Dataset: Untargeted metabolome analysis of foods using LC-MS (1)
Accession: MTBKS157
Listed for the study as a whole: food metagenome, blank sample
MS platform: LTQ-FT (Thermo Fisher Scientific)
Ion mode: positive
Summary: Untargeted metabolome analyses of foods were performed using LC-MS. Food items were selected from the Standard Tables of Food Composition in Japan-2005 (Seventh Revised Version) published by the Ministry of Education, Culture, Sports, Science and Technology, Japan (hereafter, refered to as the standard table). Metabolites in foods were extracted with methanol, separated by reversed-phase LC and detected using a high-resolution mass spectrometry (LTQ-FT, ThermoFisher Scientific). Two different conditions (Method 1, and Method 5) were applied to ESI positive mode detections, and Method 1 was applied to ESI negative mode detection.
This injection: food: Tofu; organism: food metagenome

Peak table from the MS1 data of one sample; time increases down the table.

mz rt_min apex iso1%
767.430 67.65 9.5e4 37
459.385 67.65 8.2e4 -
843.093 67.65 6.7e4 -
690.600 67.65 6.1e4 -
613.869 67.65 5.9e4 -
750.201 67.65 4.9e4 -
1191.626 67.65 4.8e4 68
789.253 67.65 4.1e4 -
913.405 67.65 4.0e4 53
552.483 67.65 3.9e4 -
748.640 67.65 3.7e4 -
1045.565 67.65 3.5e4 60
591.428 67.65 3.5e4 43
561.193 67.65 3.5e4 -
394.634 67.65 3.2e4 -
460.406 67.65 2.5e4 -
846.067 67.65 2.4e4 -
500.412 67.68 7.4e4 36
613.850 67.68 5.9e4 -
612.644 67.68 5.7e4 -
964.821 67.68 5.6e4 -
940.482 67.68 5.5e4 95
482.401 67.68 5.4e4 38
562.950 67.68 5.2e4 -
967.415 67.68 5.1e4 -
962.240 67.68 5.0e4 -
635.397 67.68 4.7e4 37
959.673 67.68 4.2e4 -
182.709 67.68 4.2e4 -
747.085 67.68 4.2e4 -
517.715 67.68 4.2e4 -
460.388 67.68 4.1e4 -
562.070 67.68 4.1e4 -
635.376 67.68 3.9e4 20
677.019 67.68 3.9e4 -
560.319 67.68 3.7e4 -
610.564 67.68 3.5e4 -
516.971 67.68 3.2e4 -
563.832 67.68 3.1e4 -
673.218 67.68 3.0e4 -
481.132 67.68 2.9e4 -
847.063 67.68 2.9e4 -
675.747 67.68 2.8e4 -
674.480 67.68 2.7e4 -
1122.354 67.68 2.7e4 -
615.790 67.68 2.7e4 -
394.620 67.68 2.6e4 -
483.720 67.68 2.6e4 -
518.835 67.68 2.5e4 -
839.160 67.68 2.5e4 -
845.073 67.68 2.3e4 -
605.425 67.68 2.3e4 32
479.849 67.68 2.2e4 -
933.999 67.68 2.2e4 -
763.466 67.71 1.0e5 47
614.738 67.71 5.6e4 -
519.210 67.71 3.6e4 36
424.990 67.71 2.9e4 -
613.689 67.71 2.2e4 -
781.444 67.71 2.2e4 60
731.440 67.71 2.1e4 61
690.585 67.75 5.7e4 -
789.238 67.75 4.1e4 -
424.976 67.75 2.9e4 -
424.984 67.75 2.6e4 -
394.629 67.75 2.5e4 -
1013.446 67.75 2.3e4 40
933.497 67.78 4.3e4 24
927.536 67.78 3.8e4 75
1003.517 67.78 3.4e4 56
960.994 67.78 2.4e4 108
394.624 67.78 2.4e4 -
944.563 67.82 3.7e4 50
552.486 67.82 2.4e4 -
496.750 67.88 3.7e4 -
911.505 67.99 1.0e5 48
633.402 68.06 5.0e4 32
615.391 68.06 3.8e4 39
779.461 68.06 3.6e4 40
811.451 68.06 2.6e4 48
1001.536 68.10 2.1e4 60
927.499 68.17 7.5e4 50
883.474 68.21 2.1e4 53
1095.544 68.28 2.4e4 58
1113.555 68.32 8.3e4 58
1101.555 68.32 2.2e4 -
679.328 68.38 3.9e4 81
510.748 68.38 3.8e4 67
1099.560 68.38 3.0e4 148
552.470 68.42 2.6e4 -
1357.662 68.42 2.1e4 78
690.582 68.45 4.4e4 -
188.310 68.45 2.8e4 -
539.248 68.45 2.7e4 61
968.478 68.45 2.5e4 93
960.492 68.45 2.5e4 101
1231.625 68.49 4.9e4 58
613.854 68.49 3.9e4 -
963.500 68.49 2.2e4 61
424.981 68.49 2.2e4 -
1061.563 68.52 3.6e4 -
1120.603 68.52 2.9e4 -
1124.107 68.52 2.8e4 -
1127.633 68.52 2.5e4 -
1085.653 68.52 2.5e4 67
1085.680 68.52 2.4e4 49
1085.636 68.52 2.3e4 53
1122.352 68.52 2.3e4 -
614.739 68.55 4.2e4 -
690.602 68.55 4.1e4 -
750.202 68.55 3.9e4 -
967.418 68.55 3.6e4 -
959.670 68.55 3.0e4 -
747.083 68.55 2.9e4 -
677.021 68.55 2.9e4 -
748.639 68.55 2.9e4 -
561.193 68.55 2.8e4 -
552.486 68.55 2.6e4 -
516.970 68.55 2.6e4 -
690.591 68.58 4.6e4 -
964.821 68.58 4.1e4 -
613.863 68.58 4.0e4 -
562.951 68.58 4.0e4 -
789.236 68.58 3.2e4 -
562.070 68.58 3.2e4 -
560.318 68.58 2.8e4 -
552.477 68.58 2.6e4 -
519.210 68.58 2.6e4 43
610.562 68.58 2.5e4 -
843.093 68.61 5.5e4 -
799.414 68.61 5.4e4 -
612.643 68.61 4.4e4 -
962.239 68.61 3.8e4 -
517.714 68.61 3.1e4 -
675.748 68.61 2.5e4 -
847.066 68.61 2.4e4 -
481.132 68.61 2.4e4 -
563.834 68.61 2.3e4 -
1381.123 68.61 2.3e4 -
839.157 68.61 2.2e4 -
613.870 68.64 3.7e4 -
797.558 68.64 2.3e4 44
789.248 68.67 3.3e4 -
438.726 68.67 2.8e4 -
635.419 68.67 2.4e4 54
159.499 68.70 4.4e4 -
816.447 68.70 2.8e4 131
613.880 68.70 2.7e4 -
789.265 68.70 2.4e4 -
819.456 68.73 3.4e4 42
824.434 68.73 2.3e4 69
613.835 68.79 2.8e4 -
613.847 68.83 2.6e4 -
690.575 68.83 2.5e4 -
867.478 68.86 9.8e4 42
896.390 68.86 2.5e4 -
1067.550 68.89 2.3e4 57
1155.565 68.93 9.0e4 63
583.401 68.93 3.6e4 39
741.424 68.93 2.7e4 46
1357.654 68.93 2.5e4 69
679.327 68.96 9.4e4 80
943.498 69.00 2.1e4 -
615.283 69.04 8.1e4 32
944.533 69.07 2.3e4 37
883.470 69.38 1.0e5 42
881.491 69.42 2.3e4 51
985.541 69.45 2.4e4 54
568.408 69.53 2.5e4 32
1054.559 69.57 7.2e4 109
731.476 69.64 5.9e4 45
1069.597 69.64 4.4e4 -
725.429 69.68 7.9e4 44
1051.553 69.68 5.9e4 50
585.417 69.68 5.2e4 37
690.590 69.68 3.6e4 -
629.263 69.68 3.4e4 44
943.533 69.68 3.2e4 -
626.444 69.68 2.3e4 61
1069.951 69.71 4.7e4 29
613.862 69.71 3.4e4 -
789.247 69.71 2.6e4 -
550.448 69.78 3.7e4 34
582.757 69.78 3.3e4 70
1062.557 69.81 4.8e4 120
1055.486 69.85 6.3e4 51
536.433 70.00 4.2e4 32
1098.029 70.00 3.5e4 -
603.271 70.00 2.8e4 82
574.772 70.03 4.8e4 86
1096.025 70.07 4.2e4 -
424.975 70.07 3.0e4 -
502.244 70.07 2.2e4 -
1096.525 70.10 1.1e5 79
1089.542 70.10 4.0e4 -
613.822 70.10 3.3e4 -
674.480 70.10 3.0e4 -
962.239 70.14 6.4e4 -
967.418 70.14 6.2e4 -
213.921 70.14 5.7e4 -
789.204 70.14 5.2e4 -
846.069 70.14 3.7e4 -
424.966 70.14 3.6e4 -
1070.670 70.14 3.4e4 56
839.157 70.14 3.3e4 -
479.847 70.14 3.0e4 -
483.721 70.14 2.8e4 -
1080.259 70.14 2.7e4 -
391.285 70.14 2.2e4 -
480.168 70.14 2.2e4 -
840.137 70.14 2.1e4 -
1068.553 70.17 9.8e4 -
843.093 70.17 8.5e4 -
614.739 70.17 7.3e4 -
690.580 70.17 7.2e4 -
964.822 70.17 7.1e4 -
612.643 70.17 6.6e4 -
789.230 70.17 5.5e4 -
959.670 70.17 5.2e4 -
747.083 70.17 5.1e4 -
1070.654 70.17 5.0e4 32
1070.680 70.17 4.9e4 38
552.476 70.17 4.8e4 -
748.639 70.17 4.6e4 -
610.562 70.17 4.3e4 -
1122.352 70.17 4.3e4 -
519.210 70.17 4.3e4 53
1127.633 70.17 4.2e4 -
673.217 70.17 3.8e4 -
613.689 70.17 3.5e4 -
481.132 70.17 3.5e4 -
615.792 70.17 3.4e4 -
424.984 70.17 3.3e4 -
394.627 70.17 3.3e4 -
920.763 70.17 3.1e4 -
845.075 70.17 3.0e4 -
1453.303 70.17 2.8e4 72
1078.102 70.17 2.7e4 -
966.118 70.17 2.6e4 -
1070.737 70.17 2.5e4 117
483.071 70.17 2.5e4 -
1104.906 70.17 2.5e4 -
1059.060 70.17 2.3e4 -
561.631 70.17 2.2e4 -
841.120 70.17 2.2e4 -
562.950 70.21 6.8e4 -
923.420 70.21 6.6e4 46
750.202 70.21 6.2e4 -
1069.411 70.21 6.0e4 52
562.070 70.21 5.5e4 -
517.714 70.21 5.5e4 -
1120.603 70.21 5.4e4 -
561.193 70.21 5.1e4 -
560.318 70.21 5.0e4 -
1124.106 70.21 4.8e4 -
677.021 70.21 4.6e4 -
516.970 70.21 4.4e4 -
1067.552 70.21 4.4e4 -
1381.109 70.21 4.1e4 -
675.748 70.21 3.9e4 -
563.833 70.21 3.8e4 -
552.459 70.21 3.7e4 -
1125.867 70.21 3.5e4 -
847.066 70.21 3.5e4 -
1069.713 70.21 3.4e4 85
1069.741 70.21 3.1e4 71
671.959 70.21 3.1e4 -
482.100 70.21 3.0e4 -
518.835 70.21 3.0e4 -
1348.910 70.21 2.8e4 -
1070.709 70.21 2.8e4 49
1069.783 70.21 2.7e4 77
1353.993 70.21 2.7e4 -
1061.142 70.21 2.6e4 -
923.546 70.21 2.6e4 50
214.122 70.21 2.5e4 -
480.488 70.21 2.5e4 -
1343.870 70.21 2.5e4 -
518.461 70.21 2.3e4 -
450.504 70.21 2.2e4 -
613.850 70.24 6.7e4 -
423.363 70.24 4.5e4 -
552.469 70.24 3.8e4 -
394.622 70.24 3.6e4 -
424.979 70.24 3.5e4 -
441.374 70.24 2.9e4 -
923.459 70.28 8.1e4 46
617.408 70.28 5.9e4 42
1453.805 70.28 2.6e4 -
1097.528 70.31 7.1e4 -
613.836 70.31 6.5e4 -
635.418 70.31 6.5e4 48
690.563 70.31 6.4e4 -
552.448 70.31 4.4e4 -
599.397 70.31 3.9e4 47
424.969 70.31 3.6e4 -
394.614 70.31 3.5e4 -
460.382 70.31 2.4e4 -
1088.539 70.34 5.6e4 82
690.548 70.34 2.9e4 -
437.350 70.34 2.7e4 -
613.868 70.38 3.7e4 -
1091.545 70.38 2.1e4 66
985.542 70.42 8.6e4 59
690.595 70.45 4.1e4 -
557.203 70.48 4.9e4 34
943.530 70.59 3.3e4 -
1070.458 70.62 2.2e4 -
779.460 70.73 1.1e5 38
439.358 70.73 6.1e4 -
603.427 70.73 5.9e4 36
597.380 70.73 5.1e4 38
911.539 70.73 4.1e4 45
893.494 70.73 3.6e4 63
735.470 70.77 4.2e4 47
495.742 70.77 2.3e4 64
1357.649 70.96 4.7e4 65
1025.534 71.23 8.1e4 54
883.471 71.39 3.2e4 46
1155.491 71.43 2.7e4 67
1009.504 71.46 3.8e4 51
822.515 71.46 2.9e4 40
679.326 71.54 9.1e4 63
914.551 71.57 5.2e4 47
1066.512 71.94 5.6e4 107
690.561 71.94 3.8e4 -
613.834 71.94 3.6e4 -
207.918 71.94 2.6e4 -
552.453 71.94 2.5e4 -
1058.526 71.97 5.5e4 85
613.846 71.97 4.5e4 -
690.574 71.97 4.5e4 -
387.181 71.97 3.9e4 -
559.765 71.97 3.9e4 -
552.464 71.97 2.7e4 -
966.524 72.01 4.8e4 94
418.223 72.01 3.1e4 -
423.363 72.04 6.9e4 43
405.211 72.04 4.7e4 -
617.407 72.04 4.6e4 37
717.459 72.04 4.2e4 47
967.418 72.04 3.9e4 -
748.639 72.04 3.6e4 -
959.670 72.04 3.6e4 -
1040.100 72.04 3.4e4 29
1038.549 72.04 3.2e4 -
973.531 72.04 3.0e4 53
761.390 72.04 3.0e4 -
516.970 72.04 2.9e4 -
424.993 72.04 2.9e4 -
249.206 72.04 2.7e4 -
1042.504 72.04 2.7e4 -
567.390 72.04 2.5e4 -
1066.008 72.04 2.3e4 -
615.792 72.04 2.2e4 -
1185.612 72.08 9.3e4 72
626.444 72.08 7.8e4 41
900.502 72.08 5.0e4 79
964.822 72.08 4.9e4 -
962.239 72.08 4.2e4 -
889.499 72.08 4.1e4 59
677.021 72.08 3.8e4 -
560.318 72.08 3.4e4 -
1120.603 72.08 3.0e4 -
673.217 72.08 2.8e4 -
1124.108 72.08 2.6e4 -
675.748 72.08 2.6e4 -
481.132 72.08 2.6e4 -
1040.623 72.08 2.6e4 160
847.066 72.08 2.5e4 -
1037.552 72.08 2.4e4 109
549.396 72.08 2.4e4 51
845.075 72.08 2.2e4 -
875.483 72.08 2.2e4 61
1039.950 72.11 9.0e4 122
843.093 72.11 6.0e4 -
614.739 72.11 5.1e4 -
612.643 72.11 4.9e4 -
750.202 72.11 4.7e4 -
562.951 72.11 4.5e4 -
1067.514 72.11 4.2e4 -
517.714 72.11 3.9e4 -
747.083 72.11 3.9e4 -
562.070 72.11 3.8e4 -
713.465 72.11 3.6e4 49
561.193 72.11 3.2e4 -
394.632 72.11 3.2e4 -
519.210 72.11 3.2e4 40
424.987 72.11 3.0e4 -
610.562 72.11 3.0e4 -
563.834 72.11 2.7e4 -
460.403 72.11 2.7e4 -
1381.135 72.11 2.7e4 -
846.069 72.11 2.5e4 -
1127.634 72.11 2.4e4 -
1122.353 72.11 2.4e4 -
839.156 72.11 2.3e4 -
613.866 72.15 5.6e4 -
207.918 72.15 3.4e4 -
599.396 72.15 3.1e4 38
